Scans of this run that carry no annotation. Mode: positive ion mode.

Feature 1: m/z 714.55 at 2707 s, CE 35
313.46:0.046|333.35:0.033|457.67:0.033|476.56:0.029|488.67:0.027|534.36:0.144|571.48:0.078|572.39:0.056|573.63:0.717|583.51:0.041|599.75:0.072|600.89:0.155|601.56:0.321|602.69:0.165|615.85:0.038|616.65:0.030|633.45:0.045|669.43:0.115|670.54:0.103|695.79:0.225|696.48:1.000|697.35:0.159

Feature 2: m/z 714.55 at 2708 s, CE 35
313.33:0.025|317.42:0.023|405.33:0.028|457.47:0.054|458.47:0.024|534.47:0.131|551.99:0.040|571.62:0.049|572.88:0.131|573.67:0.594|576.47:0.026|599.53:0.062|600.52:0.070|601.53:0.464|602.66:0.120|615.66:0.056|651.37:0.031|669.63:0.039|670.57:0.046|695.63:0.187|696.46:1.000|697.51:0.070

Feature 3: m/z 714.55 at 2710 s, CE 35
317.38:0.042|431.53:0.025|456.22:0.037|533.95:0.048|534.59:0.117|552.25:0.032|571.49:0.030|572.79:0.100|573.57:0.519|598.46:0.028|599.48:0.052|600.50:0.090|601.55:0.319|602.69:0.084|615.55:0.027|616.55:0.049|625.80:0.022|669.55:0.037|670.56:0.034|695.64:0.184|696.47:1.000|697.55:0.079

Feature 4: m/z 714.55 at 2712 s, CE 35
317.34:0.036|459.26:0.024|475.17:0.025|479.47:0.028|516.65:0.026|534.33:0.190|552.39:0.043|571.54:0.024|572.78:0.080|573.58:0.521|575.03:0.024|599.59:0.091|600.90:0.069|601.68:0.403|602.75:0.121|615.64:0.028|616.45:0.024|655.04:0.041|677.59:0.028|695.85:0.248|696.48:1.000|697.36:0.096

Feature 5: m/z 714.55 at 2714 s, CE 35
313.30:0.026|349.36:0.028|403.22:0.030|459.00:0.028|461.59:0.026|468.50:0.031|534.39:0.147|552.36:0.060|555.23:0.031|568.45:0.028|571.38:0.032|572.93:0.144|573.64:0.460|599.65:0.069|601.49:0.403|602.61:0.123|642.81:0.028|655.27:0.042|669.57:0.047|695.63:0.132|696.46:1.000|697.40:0.088

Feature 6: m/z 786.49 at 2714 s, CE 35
277.27:0.018|613.42:0.290|643.79:0.018|645.41:1.000|736.47:0.016|754.30:0.589

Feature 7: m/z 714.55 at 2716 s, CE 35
313.48:0.023|475.40:0.028|534.48:0.178|541.70:0.024|552.21:0.043|571.64:0.029|572.50:0.043|573.53:0.502|583.38:0.029|599.59:0.098|600.81:0.092|601.52:0.347|602.71:0.112|615.63:0.029|616.69:0.044|651.82:0.032|653.44:0.033|670.42:0.031|694.57:0.034|696.35:1.000|697.17:0.061|697.79:0.113

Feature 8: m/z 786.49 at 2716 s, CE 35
277.24:0.017|613.51:0.303|643.43:0.013|645.45:1.000|736.59:0.013|754.33:0.580

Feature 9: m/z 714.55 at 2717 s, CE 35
317.21:0.035|409.58:0.027|457.24:0.039|458.42:0.031|534.24:0.161|541.44:0.028|545.47:0.031|552.26:0.063|571.87:0.046|572.83:0.087|573.46:0.437|599.59:0.076|601.40:0.489|602.65:0.158|615.49:0.066|616.72:0.078|641.36:0.030|669.51:0.030|677.92:0.033|695.75:0.141|696.44:1.000|697.44:0.134

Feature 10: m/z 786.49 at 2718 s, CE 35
277.25:0.020|613.45:0.277|643.56:0.017|645.42:1.000|754.32:0.588

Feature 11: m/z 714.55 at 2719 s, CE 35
313.48:0.039|361.33:0.021|393.12:0.022|457.71:0.030|534.39:0.156|552.16:0.031|561.73:0.023|571.52:0.052|572.53:0.057|573.49:0.599|576.95:0.024|599.61:0.085|600.50:0.024|601.54:0.419|602.52:0.160|603.36:0.021|615.70:0.029|616.60:0.081|655.52:0.027|695.71:0.128|696.39:1.000|697.32:0.143

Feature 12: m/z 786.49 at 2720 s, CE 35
277.13:0.016|613.46:0.275|643.32:0.012|645.44:1.000|736.60:0.012|754.33:0.570

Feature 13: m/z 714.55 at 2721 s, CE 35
321.16:0.027|331.29:0.026|405.57:0.037|431.78:0.058|474.49:0.063|534.54:0.184|571.39:0.037|572.35:0.062|573.53:0.547|599.75:0.124|600.83:0.167|601.64:0.603|602.55:0.200|615.59:0.087|616.67:0.099|654.94:0.026|677.60:0.025|678.64:0.034|679.48:0.026|695.80:0.365|696.49:1.000|697.53:0.105

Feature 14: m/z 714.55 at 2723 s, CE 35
377.05:0.024|391.62:0.028|458.27:0.044|475.00:0.031|516.65:0.025|528.50:0.022|534.28:0.126|565.54:0.032|571.58:0.042|573.44:0.411|599.47:0.079|600.50:0.068|601.59:0.365|602.67:0.116|615.45:0.038|616.43:0.041|654.16:0.031|682.27:0.026|693.43:0.027|696.37:1.000|697.45:0.046|698.52:0.035

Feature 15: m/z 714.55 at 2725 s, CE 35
436.71:0.029|456.31:0.034|476.31:0.031|511.59:0.029|516.56:0.029|534.42:0.110|571.47:0.041|572.58:0.046|573.50:0.450|599.65:0.137|601.64:0.514|602.73:0.153|615.67:0.058|616.60:0.050|643.28:0.028|655.36:0.043|669.42:0.051|670.73:0.033|679.10:0.032|695.83:0.253|696.47:1.000|697.45:0.215

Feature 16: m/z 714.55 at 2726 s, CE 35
317.31:0.036|375.48:0.039|409.32:0.034|457.40:0.039|534.35:0.238|558.11:0.046|571.67:0.048|573.12:0.238|573.74:0.420|575.25:0.045|576.66:0.048|599.46:0.094|600.69:0.057|601.68:0.691|602.79:0.093|615.64:0.067|616.58:0.074|628.89:0.035|654.52:0.045|695.92:0.387|696.58:1.000|697.49:0.222

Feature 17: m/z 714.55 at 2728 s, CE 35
221.22:0.028|401.33:0.050|455.41:0.043|467.26:0.031|534.44:0.130|551.28:0.037|571.55:0.058|572.82:0.191|573.58:0.564|599.53:0.071|600.51:0.100|601.61:0.604|602.76:0.137|615.66:0.038|655.57:0.036|656.75:0.030|659.38:0.030|681.31:0.033|695.80:0.231|696.46:1.000|697.38:0.223|698.35:0.041

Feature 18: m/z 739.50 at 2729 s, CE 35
595.72:0.018|597.48:1.000|598.50:0.138

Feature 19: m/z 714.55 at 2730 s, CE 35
303.85:0.039|365.45:0.033|435.35:0.049|456.41:0.033|457.39:0.038|533.69:0.061|534.48:0.077|571.43:0.058|573.61:0.597|575.44:0.037|599.69:0.132|600.78:0.089|601.52:0.605|602.51:0.145|613.55:0.063|615.60:0.072|616.72:0.047|668.26:0.037|670.43:0.034|695.72:0.305|696.47:1.000|697.54:0.074

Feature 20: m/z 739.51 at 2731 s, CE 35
595.53:0.017|597.51:1.000|598.61:0.118

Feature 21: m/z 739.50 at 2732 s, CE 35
595.66:0.016|597.49:1.000|598.54:0.109

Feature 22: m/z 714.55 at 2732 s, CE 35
313.43:0.033|317.36:0.034|319.31:0.023|433.53:0.024|464.31:0.030|475.17:0.028|534.35:0.145|539.81:0.023|571.85:0.022|572.90:0.094|573.63:0.288|599.47:0.064|601.55:0.267|602.61:0.133|616.63:0.042|651.12:0.029|654.41:0.038|667.68:0.026|678.53:0.024|695.54:0.075|696.48:1.000|697.50:0.117

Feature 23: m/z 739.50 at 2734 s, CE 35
595.68:0.015|597.49:1.000|598.60:0.118

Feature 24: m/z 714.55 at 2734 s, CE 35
237.31:0.031|308.41:0.033|317.39:0.044|428.17:0.028|476.30:0.030|479.25:0.032|534.32:0.118|571.27:0.067|572.56:0.095|573.50:0.446|599.62:0.127|601.49:0.696|602.64:0.231|616.04:0.106|616.77:0.092|644.12:0.034|654.39:0.074|655.27:0.032|695.34:0.107|696.37:1.000|697.26:0.232|698.58:0.043

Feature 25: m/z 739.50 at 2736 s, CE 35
595.66:0.020|597.47:1.000|598.59:0.121

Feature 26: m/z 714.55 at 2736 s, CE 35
431.48:0.050|457.35:0.040|459.55:0.043|534.44:0.100|552.32:0.055|571.54:0.100|572.84:0.075|573.51:0.498|599.03:0.047|599.87:0.126|601.52:0.940|602.66:0.162|615.45:0.057|616.45:0.066|654.01:0.097|655.45:0.041|669.30:0.039|670.28:0.051|677.60:0.042|695.59:0.281|696.41:1.000|697.55:0.205

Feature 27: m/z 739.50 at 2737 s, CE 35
595.65:0.020|597.51:1.000|598.53:0.135

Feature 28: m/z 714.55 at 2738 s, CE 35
352.22:0.044|405.16:0.059|457.37:0.042|458.50:0.054|534.46:0.133|541.42:0.049|571.50:0.079|572.92:0.258|573.54:0.521|599.46:0.156|600.45:0.052|601.63:1.000|602.55:0.112|616.75:0.101|651.05:0.042|655.52:0.090|678.88:0.052|694.70:0.042|695.75:0.328|696.49:0.909|697.39:0.123|698.58:0.059

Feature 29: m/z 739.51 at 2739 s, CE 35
595.61:0.016|597.49:1.000|598.50:0.120

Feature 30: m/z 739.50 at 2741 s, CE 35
595.64:0.020|597.50:1.000|598.59:0.113

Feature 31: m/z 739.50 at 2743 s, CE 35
595.58:0.014|597.54:1.000|598.49:0.122|721.51:0.013

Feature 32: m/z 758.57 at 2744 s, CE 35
335.41:0.117|350.82:0.121|351.53:0.134|369.27:0.153|387.33:0.136|405.28:0.102|443.60:0.124|461.47:0.376|462.45:0.107|476.94:0.099|477.71:0.121|479.20:0.417|502.51:0.139|617.70:0.176|661.73:0.098|668.67:0.096|697.46:0.153|704.57:0.133|721.41:0.466|722.83:0.095|739.48:1.000|740.40:0.412

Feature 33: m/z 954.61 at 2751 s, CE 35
333.60:0.049|403.41:0.038|404.52:0.031|405.46:0.036|432.71:0.030|445.54:0.038|529.30:0.068|539.75:0.036|571.39:0.033|575.60:0.038|595.63:0.142|613.03:0.099|613.70:1.000|675.26:0.034|676.25:0.040|697.71:0.059|749.44:0.042|895.87:0.051|909.64:0.076|918.59:0.032|920.71:0.032|936.52:0.058

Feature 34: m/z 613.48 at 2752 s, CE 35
334.49:0.041|336.43:0.046|337.36:0.048|338.36:0.044|452.45:0.037|489.57:0.038|490.49:0.056|503.55:0.040|504.50:0.137|518.49:0.039|521.71:0.116|522.56:0.400|530.65:0.047|539.52:0.041|540.63:0.238|544.48:0.054|556.61:0.040|558.48:0.072|560.74:0.038|578.34:0.095|595.51:0.164|596.56:1.000

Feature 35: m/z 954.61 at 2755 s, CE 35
343.31:0.092|373.43:0.158|404.30:0.057|419.66:0.070|471.72:0.104|557.18:0.091|595.51:0.493|613.60:1.000|637.29:0.171|671.62:0.082|695.23:0.075|703.69:0.102|757.54:0.105|774.61:0.076|793.97:0.137|867.82:0.099|895.45:0.220|896.42:0.191|907.99:0.253|917.80:0.313|932.92:0.179|936.70:0.733

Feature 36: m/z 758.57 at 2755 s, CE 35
335.37:0.131|351.38:0.187|369.28:0.190|387.49:0.117|388.44:0.104|405.33:0.088|443.48:0.293|461.27:0.542|462.41:0.118|479.37:0.311|496.43:0.084|595.60:0.088|616.86:0.086|617.63:0.128|697.54:0.080|703.53:0.208|704.44:0.097|721.55:0.440|722.51:0.189|738.98:0.111|739.58:1.000|740.51:0.317

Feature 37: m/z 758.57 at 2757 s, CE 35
333.38:0.081|335.39:0.121|351.35:0.185|369.39:0.232|387.42:0.130|405.33:0.131|425.36:0.073|443.31:0.352|461.38:0.473|462.31:0.176|478.77:0.092|479.41:0.180|496.38:0.115|617.32:0.152|679.47:0.117|697.43:0.066|703.62:0.267|704.78:0.072|721.57:0.456|722.57:0.153|739.39:1.000|740.53:0.330

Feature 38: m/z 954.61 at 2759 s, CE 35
305.04:0.148|334.99:0.134|380.95:0.199|397.72:0.164|432.68:0.271|530.50:0.313|595.62:0.289|613.90:0.406|658.53:0.344|659.59:0.246|662.43:0.741|666.11:0.711|673.64:0.376|814.70:0.172|835.81:0.385|854.68:1.000|892.15:0.199|893.68:0.551|909.79:0.172|922.67:0.119|925.54:0.156|936.71:0.401

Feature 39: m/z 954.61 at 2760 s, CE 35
360.07:0.222|415.76:0.341|544.50:0.236|577.25:0.343|613.59:0.779|659.73:0.208|675.31:0.244|699.55:0.455|710.44:0.502|752.82:0.378|811.38:0.201|851.42:0.709|873.69:0.677|892.34:0.610|909.68:0.876|910.54:0.231|936.88:1.000|937.58:0.849

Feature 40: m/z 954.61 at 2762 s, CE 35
371.50:0.397|398.24:1.000|531.81:0.308|550.31:0.479|586.76:0.282|613.49:0.193|625.61:0.270|656.37:0.273|767.54:0.292|798.75:0.206|807.66:0.456|937.56:0.379|939.00:0.263

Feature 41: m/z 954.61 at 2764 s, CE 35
359.26:0.383|531.34:0.393|566.57:0.599|602.89:0.221|620.35:0.300|660.45:0.191|671.74:0.506|676.42:0.488|691.97:0.435|698.51:0.137|699.55:0.351|700.18:0.630|790.52:0.269|881.55:0.313|890.47:0.307|892.45:0.161|909.21:1.000|910.08:0.186|936.85:0.544

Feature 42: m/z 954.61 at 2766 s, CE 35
323.47:0.441|437.47:0.573|529.50:0.243|660.25:0.626|671.32:0.445|751.66:0.225|772.10:0.226|792.74:0.242|811.84:0.424|894.71:0.336|909.74:1.000|936.52:0.268|954.90:0.443

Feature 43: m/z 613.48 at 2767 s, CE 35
335.39:0.044|336.52:0.053|337.44:0.043|338.32:0.054|489.43:0.044|490.45:0.089|503.47:0.064|504.53:0.189|516.56:0.042|518.59:0.038|521.45:0.141|522.53:0.396|530.47:0.053|539.58:0.065|540.53:0.213|544.63:0.042|557.80:0.038|558.65:0.056|560.60:0.040|578.45:0.094|595.58:0.202|596.66:1.000

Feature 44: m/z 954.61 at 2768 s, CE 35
525.06:0.216|629.32:0.496|643.47:0.081|660.55:0.250|671.87:0.399|675.42:0.393|726.31:0.551|792.79:0.677|830.73:0.656|835.39:0.109|855.52:0.126|867.05:0.251|878.62:0.294|896.92:0.246|912.88:1.000|924.56:0.103

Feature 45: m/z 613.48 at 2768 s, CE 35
334.44:0.050|335.43:0.043|336.40:0.044|476.48:0.042|489.43:0.052|490.52:0.094|503.55:0.058|504.62:0.172|516.54:0.053|518.50:0.057|521.57:0.117|522.63:0.425|530.58:0.055|532.47:0.048|539.44:0.084|540.52:0.230|544.50:0.052|558.59:0.093|560.61:0.058|578.58:0.087|595.68:0.324|596.65:1.000

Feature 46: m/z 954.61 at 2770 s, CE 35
265.27:0.233|459.52:0.082|613.73:0.400|659.75:0.458|671.50:0.260|749.73:0.116|773.87:0.289|774.78:0.355|792.96:0.222|807.56:0.269|808.71:0.301|868.11:0.334|908.65:0.167|909.56:1.000|919.09:0.212|933.94:0.187|934.58:0.614|937.70:0.671

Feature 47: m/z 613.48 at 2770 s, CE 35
335.33:0.043|337.41:0.045|338.30:0.064|396.45:0.037|462.42:0.037|476.56:0.050|490.53:0.087|502.37:0.047|503.55:0.058|504.55:0.207|516.49:0.062|518.54:0.057|521.65:0.149|522.55:0.405|530.56:0.055|539.63:0.082|540.54:0.229|544.62:0.065|558.64:0.084|578.68:0.076|595.66:0.307|596.57:1.000

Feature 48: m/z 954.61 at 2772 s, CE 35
417.59:0.130|562.42:0.142|631.38:0.585|659.23:1.000|789.72:0.493|835.56:0.718|865.54:0.976|909.39:0.465|910.62:0.449|922.59:0.746|936.65:0.843

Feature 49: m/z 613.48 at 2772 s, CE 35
335.32:0.038|336.37:0.064|337.54:0.072|338.40:0.042|489.47:0.046|490.50:0.083|503.60:0.092|504.56:0.186|516.61:0.050|518.62:0.046|521.60:0.195|522.56:0.388|530.46:0.042|539.50:0.112|540.63:0.252|544.51:0.044|557.68:0.040|558.60:0.053|560.55:0.045|578.60:0.076|595.54:0.365|596.53:1.000

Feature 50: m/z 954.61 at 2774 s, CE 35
376.61:0.104|614.04:0.358|630.48:0.077|671.49:0.261|683.57:0.159|791.40:0.227|814.93:0.636|856.64:0.232|909.69:1.000|936.33:0.572|937.53:0.562

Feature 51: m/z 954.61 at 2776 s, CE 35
297.32:0.335|601.27:0.522|613.56:0.661|677.58:0.808|698.20:1.000|703.41:0.556|866.58:0.953|897.04:0.159|937.72:0.516

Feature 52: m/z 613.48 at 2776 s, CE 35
299.37:0.043|337.41:0.060|355.33:0.048|383.44:0.044|490.41:0.078|503.61:0.083|504.55:0.158|517.63:0.045|518.48:0.046|521.51:0.214|522.55:0.383|530.63:0.072|539.59:0.118|540.64:0.237|544.57:0.076|557.63:0.048|558.53:0.080|560.66:0.052|577.44:0.047|578.56:0.086|595.58:0.453|596.54:1.000

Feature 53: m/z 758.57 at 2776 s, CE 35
335.16:0.140|341.25:0.091|351.43:0.206|363.43:0.085|369.32:0.201|387.45:0.150|405.31:0.174|423.40:0.078|425.54:0.091|443.30:0.337|444.54:0.076|459.23:0.071|461.32:0.461|462.48:0.104|479.36:0.263|496.64:0.096|595.44:0.079|703.63:0.229|721.67:0.416|722.61:0.175|739.50:1.000|740.59:0.450

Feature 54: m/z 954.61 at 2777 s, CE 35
430.54:0.375|644.29:0.437|671.53:1.000|697.64:0.244|727.50:0.197|912.60:0.725|936.90:0.439

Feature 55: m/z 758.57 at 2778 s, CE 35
261.33:0.081|335.35:0.132|351.33:0.239|353.47:0.080|369.49:0.233|387.24:0.127|405.19:0.081|425.29:0.116|443.38:0.320|444.39:0.091|461.39:0.640|462.46:0.125|479.24:0.288|496.34:0.109|502.56:0.070|647.42:0.104|679.56:0.151|703.51:0.260|721.51:0.544|722.54:0.210|739.55:1.000|740.50:0.500

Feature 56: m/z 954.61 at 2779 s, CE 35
405.55:0.147|545.67:0.171|581.47:1.000|617.29:0.812|645.67:0.292|647.35:0.845|671.48:0.483|698.52:0.156|727.42:0.517|771.66:0.378|801.23:0.205|909.59:0.501

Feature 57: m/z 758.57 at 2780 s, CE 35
313.27:0.083|325.17:0.069|333.34:0.073|335.34:0.150|351.38:0.196|363.30:0.075|369.46:0.245|387.33:0.153|405.32:0.187|425.54:0.078|443.39:0.337|461.36:0.649|479.23:0.320|496.49:0.107|502.41:0.072|697.42:0.070|703.53:0.295|704.67:0.092|721.53:0.476|722.57:0.200|739.48:1.000|740.45:0.492

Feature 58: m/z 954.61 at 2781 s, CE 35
529.59:0.264|605.49:0.078|613.42:1.000|626.38:0.448|703.68:0.365|757.60:0.241|791.72:0.190|841.40:0.132|893.94:0.396|912.61:0.339|934.47:0.098|936.29:0.325|936.92:0.264

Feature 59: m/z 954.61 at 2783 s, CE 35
321.32:0.291|556.54:0.262|574.79:0.120|588.63:0.219|596.03:0.207|613.38:0.424|615.20:1.000|629.23:0.202|676.55:0.423|768.42:0.202|873.31:0.114|909.72:0.110|936.66:0.259|937.88:0.914

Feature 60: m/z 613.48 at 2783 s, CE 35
335.33:0.052|336.39:0.058|337.39:0.049|355.50:0.044|490.55:0.069|503.58:0.078|504.55:0.176|518.60:0.050|521.53:0.216|522.53:0.395|530.60:0.052|539.47:0.089|540.53:0.278|543.60:0.044|544.59:0.068|557.50:0.044|558.53:0.078|560.71:0.049|577.73:0.046|578.58:0.113|595.67:0.440|596.53:1.000

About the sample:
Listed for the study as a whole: Medicago truncatula, blank sample
Mass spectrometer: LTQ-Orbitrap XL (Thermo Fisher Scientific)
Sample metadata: tissue: shoot; treatment: 34S-labeled; cultivar: Jemalong A17; organism: Medicago truncatula
Title: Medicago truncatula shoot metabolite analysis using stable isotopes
